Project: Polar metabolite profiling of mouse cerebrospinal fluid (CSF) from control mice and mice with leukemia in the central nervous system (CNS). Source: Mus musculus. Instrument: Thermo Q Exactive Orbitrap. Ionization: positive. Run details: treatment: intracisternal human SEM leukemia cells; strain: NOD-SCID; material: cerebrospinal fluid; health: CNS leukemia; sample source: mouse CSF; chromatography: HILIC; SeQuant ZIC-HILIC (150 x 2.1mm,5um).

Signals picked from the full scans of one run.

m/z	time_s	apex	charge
264.107	657	6.8e5	-
301.066	657	6.6e5	-
450.123	657	6.4e5	-
340.123	657	6.3e5	-
349.123	657	6.1e5	-
360.053	657	4.8e5	-
149.023	657	4.7e5	-
288.082	657	3.5e5	-
183.040	657	3.4e5	-
353.118	657	3.3e5	-
512.160	657	3.1e5	-
349.087	657	2.5e5	-
250.118	657	2.5e5	-
446.091	657	2.2e5	-
463.170	657	2.0e5	-
219.050	661	6.1e5	-
338.091	661	3.5e5	-
245.029	661	2.1e5	-
260.076	662	2.1e6	-
338.071	662	2.0e6	-
324.092	662	1.7e6	-
234.060	662	1.4e6	-
320.097	662	1.3e6	-
348.055	662	1.0e6	-
274.055	662	1.0e6	-
161.055	662	9.5e5	-
249.060	662	8.5e5	-
408.113	662	8.0e5	-
334.076	662	7.6e5	-
484.129	662	6.3e5	-
298.055	662	5.8e5	-
259.044	662	4.0e5	-
381.112	662	3.5e5	-
449.103	662	3.4e5	-
456.134	662	2.9e5	-
266.066	662	2.9e5	-
251.095	662	2.8e5	-
237.079	662	2.8e5	-
460.107	662	2.6e5	-
464.101	662	2.5e5	-
243.060	662	2.5e5	-
256.045	662	2.4e5	-
203.055	662	2.4e5	-
279.082	662	2.3e5	-
358.133	664	2.5e6	1
282.081	664	1.7e6	-
277.055	664	1.6e6	-
304.065	664	1.3e6	-
310.076	664	1.2e6	-
312.092	664	1.1e6	-
228.050	664	8.3e5	-
320.060	664	7.0e5	-
307.076	664	7.0e5	-
308.061	664	7.0e5	-
376.086	664	6.3e5	-
364.086	664	5.7e5	-
252.071	664	5.3e5	-
388.086	664	5.1e5	-
424.108	664	4.9e5	-
286.055	664	4.6e5	-
213.039	664	4.3e5	-
210.039	664	3.7e5	-
231.061	664	3.7e5	-
416.081	664	3.6e5	-
262.055	664	3.6e5	-
309.092	664	3.5e5	-
313.051	664	3.5e5	-
370.097	664	3.5e5	-
422.092	664	3.4e5	-
367.086	664	3.2e5	-
361.075	664	3.1e5	-
393.102	664	3.0e5	-
261.060	664	2.9e5	-
472.129	664	2.6e5	-
508.128	664	2.6e5	-
439.019	664	2.2e5	-
440.103	664	2.2e5	-
167.034	664	2.2e5	-
326.071	664	2.0e5	-
231.049	665	6.8e5	-
200.040	665	6.7e5	-
406.097	665	6.5e5	-
165.051	665	5.9e5	-
175.071	665	5.0e5	-
185.044	665	4.2e5	-
351.032	665	4.0e5	-
448.121	665	3.7e5	-
404.081	665	3.7e5	-
259.055	665	3.3e5	-
312.071	665	2.5e5	-
370.076	665	2.4e5	-
276.090	665	2.1e5	-
279.090	665	2.1e5	-
386.070	665	2.0e5	-
249.107	667	2.6e6	-
252.992	667	2.5e6	-
226.055	667	2.4e6	-
231.011	667	2.4e6	-
339.102	667	2.3e6	-
245.113	667	2.2e6	-
